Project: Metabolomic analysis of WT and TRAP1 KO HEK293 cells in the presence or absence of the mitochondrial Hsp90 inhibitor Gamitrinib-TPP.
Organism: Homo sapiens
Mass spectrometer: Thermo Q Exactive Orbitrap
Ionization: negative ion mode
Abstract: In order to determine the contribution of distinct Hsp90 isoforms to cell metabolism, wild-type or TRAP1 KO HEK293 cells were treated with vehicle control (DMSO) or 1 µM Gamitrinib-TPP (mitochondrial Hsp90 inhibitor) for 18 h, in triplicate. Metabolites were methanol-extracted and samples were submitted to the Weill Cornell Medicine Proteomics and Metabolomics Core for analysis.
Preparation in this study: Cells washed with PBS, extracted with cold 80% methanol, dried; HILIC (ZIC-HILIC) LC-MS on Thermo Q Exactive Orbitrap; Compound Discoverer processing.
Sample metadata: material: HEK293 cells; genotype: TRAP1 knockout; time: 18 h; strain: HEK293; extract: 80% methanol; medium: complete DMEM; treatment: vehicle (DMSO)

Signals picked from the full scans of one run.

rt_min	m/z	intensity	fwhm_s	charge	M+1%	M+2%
10.11	135.045	1.0e5	11	-	-	-
10.11	161.057	9.8e4	11	-	-	-
10.11	305.096	9.6e4	14	-	-	-
10.11	205.052	7.6e4	33	-	-	-
10.11	381.091	7.2e4	11	-	-	-
10.11	392.129	6.9e4	19	-	-	-
10.11	458.147	5.0e4	10	-	-	-
10.11	414.111	4.9e4	8	-	-	-
10.11	142.026	4.7e4	4	-	-	-
10.11	273.121	4.7e4	8	-	-	-
10.11	115.029	4.4e4	23	-	-	-
10.11	284.031	4.3e4	14	-	-	-
10.11	171.041	4.3e4	22	-	-	-
10.11	145.039	3.7e4	20	-	-	-
10.11	134.025	3.1e4	15	-	-	-
10.11	438.984	2.7e4	11	-	-	-
10.13	463.094	3.0e5	19	1	18	-
10.13	361.007	2.7e5	21	1	18	-
10.13	179.048	2.3e5	38	-	-	-
10.13	447.120	1.3e5	11	-	-	-
10.13	169.098	1.1e5	47	-	-	-
10.13	349.162	1.0e5	24	-	-	-
10.13	211.084	9.5e4	11	-	-	-
10.13	226.065	5.9e4	28	-	-	-
10.13	522.183	4.6e4	7	-	-	-
10.13	179.042	4.5e4	21	-	-	-
10.13	89.002	4.3e4	15	-	-	-
10.13	214.951	4.1e4	16	-	-	-
10.13	244.982	4.0e4	51	-	-	-
10.13	161.038	3.9e4	21	-	-	-
10.13	403.072	3.8e4	31	-	-	-
10.13	203.104	3.7e4	12	-	-	-
10.14	282.034	2.1e5	20	-	-	-
10.14	387.165	1.5e5	12	-	-	-
10.14	97.029	1.1e5	39	-	-	-
10.14	162.041	1.0e5	12	-	-	-
10.14	589.219	1.0e5	12	-	-	-
10.14	518.168	8.7e4	13	-	-	-
10.14	304.028	8.5e4	15	-	-	-
10.14	178.992	6.8e4	32	-	-	-
10.14	268.068	5.4e4	22	-	-	-
10.14	159.041	4.4e4	22	-	-	-
10.14	167.046	3.0e4	10	-	-	-
10.14	341.150	2.9e4	5	-	-	-
10.14	151.026	2.6e4	14	-	-	-
10.16	365.117	3.1e5	15	-	-	-
10.16	290.088	2.9e5	14	1	13	-
10.16	452.139	8.4e4	11	-	-	-
10.16	462.097	8.4e4	19	-	-	-
10.16	567.237	8.0e4	7	-	-	-
10.16	545.252	7.3e4	9	-	-	-
10.16	341.072	6.6e4	13	-	-	-
10.16	179.121	5.7e4	15	-	-	-
10.16	267.072	5.3e4	15	-	-	-
10.16	495.171	4.0e4	10	-	-	-
10.16	398.119	3.8e4	5	-	-	-
10.16	145.026	3.8e4	36	-	-	-
10.16	216.013	3.6e4	111	-	-	-
10.16	676.330	3.5e4	6	-	-	-
10.18	95.014	2.7e5	38	-	-	-
10.18	118.055	2.0e5	7	-	-	-
10.18	299.088	2.0e5	14	-	-	-
10.18	311.110	1.7e5	11	-	-	-
10.18	261.132	1.5e5	12	-	-	-
10.18	140.035	1.0e5	5	-	-	-
10.18	163.050	7.6e4	31	-	-	-
10.18	360.011	7.4e4	27	-	-	-
10.18	401.076	7.0e4	21	-	-	-
10.18	119.039	6.8e4	36	-	-	-
10.18	124.052	4.4e4	18	-	-	-
10.18	311.169	4.1e4	53	-	-	-
10.18	91.778	3.8e4	12	-	-	-
10.20	131.046	3.0e5	13	-	-	-
10.20	188.021	2.9e5	19	-	-	-
10.20	91.029	1.4e5	39	-	-	-
10.20	222.062	1.4e5	24	-	-	-
10.20	242.080	1.3e5	11	-	-	-
10.20	392.201	9.4e4	8	-	-	-
10.20	207.051	5.0e4	19	-	-	-
10.20	284.111	4.5e4	12	-	-	-
10.22	118.046	2.9e5	7	-	-	-
10.22	323.079	2.8e5	13	1	17	-
10.22	546.172	2.5e5	18	-	-	-
10.22	112.052	1.7e5	24	-	-	-
10.22	118.045	1.4e5	13	-	-	-
10.22	99.045	1.3e5	43	-	-	-
10.22	322.083	1.1e5	19	-	-	-
10.22	118.044	1.0e5	13	-	-	-
10.22	91.030	5.1e4	37	-	-	-
10.22	166.039	5.0e4	13	-	-	-
10.22	307.104	4.7e4	11	-	-	-
10.24	298.132	2.8e5	14	-	-	-
10.24	87.045	1.4e5	44	-	-	-
10.24	301.122	9.2e4	14	-	-	-
10.24	297.981	7.8e4	13	-	-	-
10.24	81.035	6.2e4	27	-	-	-
10.24	142.025	5.1e4	5	-	-	-
10.24	445.083	5.1e4	8	-	-	-
10.24	182.064	4.7e4	26	-	-	-
10.24	115.023	4.6e4	34	-	-	-
